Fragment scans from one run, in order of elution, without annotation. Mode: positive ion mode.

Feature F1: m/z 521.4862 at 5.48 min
508.513:324 508.011:373 507.492:999 503.793:130 498.989:153 498.507:210 481.970:136 454.946:158 442.491:136 428.336:143 417.963:178 362.282:163 353.902:143 321.939:140

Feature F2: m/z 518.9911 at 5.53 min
509.997:162 507.500:999 501.576:160 498.486:614 481.041:192 478.322:165 450.924:150 428.785:152 411.954:164 386.473:154 365.864:159 361.836:167 266.882:190 133.085:149

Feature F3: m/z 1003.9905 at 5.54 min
991.703:175 948.094:163 944.991:361 943.995:999 928.947:205 915.942:207 892.684:212 888.710:279 884.102:203 864.208:230 826.613:163 762.704:235 545.937:161 530.784:196

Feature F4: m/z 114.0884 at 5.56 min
114.088:999 97.889:111

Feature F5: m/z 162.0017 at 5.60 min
162.004:999 125.987:47 102.969:298 84.961:490

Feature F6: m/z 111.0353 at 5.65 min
101.135:134 100.058:78 100.033:555 99.011:440 97.029:999 90.002:122 88.024:713 82.023:252 79.015:552

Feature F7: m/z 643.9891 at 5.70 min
627.771:449 611.723:526 608.725:495 585.682:503 545.180:697 522.753:999 506.876:534 472.839:356 441.762:333 436.875:464 389.877:627 364.842:418 312.882:434 285.871:751

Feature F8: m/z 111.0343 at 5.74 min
100.034:506 99.009:227 97.029:999 88.023:442 87.000:480

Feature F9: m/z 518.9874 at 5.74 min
516.511:206 507.992:375 507.501:999 501.453:189 498.991:175 498.494:379 481.816:160 472.855:162 452.843:153 446.154:170 440.013:179 432.873:278 425.373:173 386.216:146

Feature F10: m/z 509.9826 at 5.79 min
507.494:999 499.487:342 498.993:358 498.508:459 455.137:416 454.930:373 435.861:358 395.473:509 389.931:354 376.873:365 339.980:408 324.867:346 186.959:342 150.969:350

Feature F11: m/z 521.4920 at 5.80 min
509.261:210 508.007:240 507.496:999 505.288:257 499.571:232 498.989:418 482.813:218 480.457:287 454.934:289 427.821:267 418.833:240 395.470:346 386.478:267 342.896:396

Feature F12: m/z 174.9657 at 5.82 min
156.961:999 151.939:440 130.038:170

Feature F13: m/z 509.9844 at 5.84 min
508.003:999 507.811:346 507.492:897 505.793:370 504.965:351 501.894:448 499.509:487 498.487:658 453.950:395 411.927:400 342.842:439 326.344:507 317.961:322 252.919:629

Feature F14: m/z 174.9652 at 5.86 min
164.033:999 159.967:505 156.955:515

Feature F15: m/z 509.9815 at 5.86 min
508.005:532 507.812:373 507.496:999 498.492:503 478.857:328 462.836:323 451.482:328 430.841:328 370.411:344 322.859:450 321.938:381 312.901:336 310.924:500 229.919:434

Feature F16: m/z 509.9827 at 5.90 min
507.993:421 507.496:999 498.993:423 498.499:724 472.785:186 465.353:213 460.994:204 453.015:182 451.980:264 414.785:202 401.024:217 305.836:347 218.875:196 135.114:182

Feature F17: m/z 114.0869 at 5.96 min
114.193:144 114.091:999 114.057:239 114.028:225

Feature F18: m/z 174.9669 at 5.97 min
172.965:661 152.114:805 145.960:560 139.881:136 134.980:999 120.977:546

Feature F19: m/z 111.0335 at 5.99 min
99.531:999 97.081:58 97.028:219 92.316:72 92.299:101 90.523:388

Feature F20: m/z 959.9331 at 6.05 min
957.944:281 944.033:437 893.548:770 846.609:729 784.848:437 748.624:999 744.339:791 492.729:947 411.784:187 408.818:583 381.792:666 259.052:572 240.821:187 196.932:187

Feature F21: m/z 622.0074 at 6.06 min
592.358:851 477.992:999 455.982:735 428.772:593 399.814:735 396.800:683 393.965:715 363.794:690 341.877:722 331.952:851 309.956:677 269.931:619 229.918:702 227.928:728

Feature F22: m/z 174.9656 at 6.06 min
156.963:999

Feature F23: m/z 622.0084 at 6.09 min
576.790:609 540.006:539 495.808:476 489.810:539 477.986:999 465.777:614 427.809:582 372.799:689 309.964:663 272.882:492 268.919:898 247.925:454 246.929:486 212.910:598

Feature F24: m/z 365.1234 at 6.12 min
363.232:899 352.367:719 344.871:839 342.388:779 321.117:679 316.909:999 285.992:629 275.850:880 275.766:180 268.944:270 250.116:730 117.007:180

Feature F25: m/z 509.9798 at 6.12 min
507.996:841 507.500:999 498.492:732 490.189:495 489.487:307 482.830:482 461.845:333 452.785:390 422.798:315 374.860:337 370.881:302 330.017:381 321.938:324 249.004:346

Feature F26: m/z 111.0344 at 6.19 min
109.019:406 108.010:41 91.866:116 91.019:330 88.023:999

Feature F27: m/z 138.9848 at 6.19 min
134.945:84 121.011:31 120.979:999 102.969:273 84.958:835

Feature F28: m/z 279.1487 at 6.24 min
269.923:99 261.935:130 251.911:117 233.131:105 230.941:87 224.939:111 223.094:179 214.926:84 194.907:163 191.102:107 186.105:145 167.034:198 149.023:999 143.105:120

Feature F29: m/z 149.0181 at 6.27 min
149.022:999 131.962:150 125.311:34 121.818:33

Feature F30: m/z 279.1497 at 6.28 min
259.957:34 235.140:69 224.898:47 205.080:192 168.034:64 167.041:123 156.083:81 150.024:74 149.022:999

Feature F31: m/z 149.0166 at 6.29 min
131.982:999 130.968:554

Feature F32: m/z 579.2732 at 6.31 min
563.140:148 527.655:107 450.820:94 417.835:162 412.384:121 405.089:80 375.009:84 353.830:126 350.808:81 314.846:116 302.145:164 301.139:999 224.976:109 202.106:109

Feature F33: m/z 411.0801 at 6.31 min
406.728:307 382.284:205 348.876:854 344.338:888 330.898:999 318.902:427 316.853:802 302.139:717 282.847:802 275.987:854 275.245:196 264.957:94 264.890:589 235.980:154

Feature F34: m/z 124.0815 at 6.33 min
124.087:999 124.058:145 124.039:118 123.044:212

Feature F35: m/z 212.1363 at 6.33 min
199.925:506 195.081:999

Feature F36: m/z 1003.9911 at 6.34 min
946.021:262 944.556:152 944.248:253 943.988:999 915.236:242 883.157:176 864.811:155 827.659:227 728.999:197 723.203:197 703.663:164 599.744:301 598.828:197 283.175:179

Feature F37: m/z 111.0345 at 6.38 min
108.535:799 99.613:92 99.533:999 99.515:398 99.502:312 98.511:267 97.028:626

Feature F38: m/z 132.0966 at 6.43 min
116.968:164 113.964:999 86.085:152

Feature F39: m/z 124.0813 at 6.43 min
105.004:948 88.024:999

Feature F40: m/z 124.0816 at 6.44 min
106.967:999

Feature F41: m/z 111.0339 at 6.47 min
100.013:477 99.013:512 97.999:817 97.029:443 88.023:364 84.010:580 82.052:79 79.017:999

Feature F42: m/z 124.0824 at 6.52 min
124.086:999 107.050:131 104.902:30 103.025:122 99.879:30

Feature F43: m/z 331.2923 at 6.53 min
314.215:496 306.998:999 302.107:910 300.875:96 296.893:526 295.286:585 265.109:133 241.869:474 205.158:363

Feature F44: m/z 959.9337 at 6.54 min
921.996:784 913.651:774 906.010:827 899.765:655 834.329:408 812.565:688 810.635:623 758.703:977 741.304:999 713.035:397 710.207:784 394.364:741 350.904:999 275.933:483

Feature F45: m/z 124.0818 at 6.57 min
89.021:999 84.956:860

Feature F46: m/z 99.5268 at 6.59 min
97.030:791 88.021:999 87.002:388 79.015:989

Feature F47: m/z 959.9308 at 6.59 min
946.607:583 882.909:630 834.631:904 830.627:559 817.080:559 784.775:892 771.178:797 766.701:595 737.650:999 690.143:952 686.719:595 566.782:642 560.848:868 304.059:511

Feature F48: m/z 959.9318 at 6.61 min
954.837:403 927.712:374 922.638:672 884.600:538 808.103:211 787.323:999 776.971:423 770.703:240 755.969:644 739.674:701 738.419:797 689.840:845 615.763:691 301.147:595

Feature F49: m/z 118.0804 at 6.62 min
114.395:316 100.024:999

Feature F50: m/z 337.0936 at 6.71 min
322.247:799 310.872:592 308.876:138 308.316:138 278.210:315 214.094:561 196.080:223 167.920:999

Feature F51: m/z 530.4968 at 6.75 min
528.564:200 509.101:145 508.004:279 507.503:999 506.822:218 491.819:224 453.937:236 449.193:185 435.792:203 434.903:160 396.779:263 306.026:200 300.867:330 150.970:248

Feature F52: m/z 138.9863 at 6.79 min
120.979:917 102.968:999 86.048:58 84.958:292

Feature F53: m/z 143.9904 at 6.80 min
101.072:725 90.525:789 84.956:999 81.517:694

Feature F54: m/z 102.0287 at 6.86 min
97.026:234 96.852:31 88.021:999

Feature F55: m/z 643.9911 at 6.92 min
633.821:633 624.776:716 602.433:783 589.727:616 569.936:999 562.781:641 488.791:774 453.249:616 407.733:691 400.948:733 355.868:750 333.365:924 309.183:974 113.019:724

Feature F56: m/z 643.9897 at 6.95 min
628.738:552 625.520:479 600.818:708 554.714:593 495.799:729 483.912:853 461.783:864 411.818:999 353.841:698 289.311:937 175.784:187

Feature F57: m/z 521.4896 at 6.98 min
519.000:234 517.005:382 507.487:999 505.807:234 504.798:343 498.490:581 486.863:258 480.842:515 478.057:246 446.051:351 424.860:265 421.756:265 391.779:297 347.288:297

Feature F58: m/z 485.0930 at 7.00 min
479.027:301 471.517:912 444.333:222 435.813:524 423.146:579 400.843:769 310.913:999 309.813:515 308.929:317 297.889:270 278.917:579 197.908:143

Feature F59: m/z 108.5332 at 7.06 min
98.512:999 96.009:482 86.006:529

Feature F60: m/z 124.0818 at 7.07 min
124.086:999 89.019:272

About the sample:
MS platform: maXis
Run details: run type: pooled QC; method: C18 reverse phase, ESI positive, maXis
Title: Shiseido skin samples
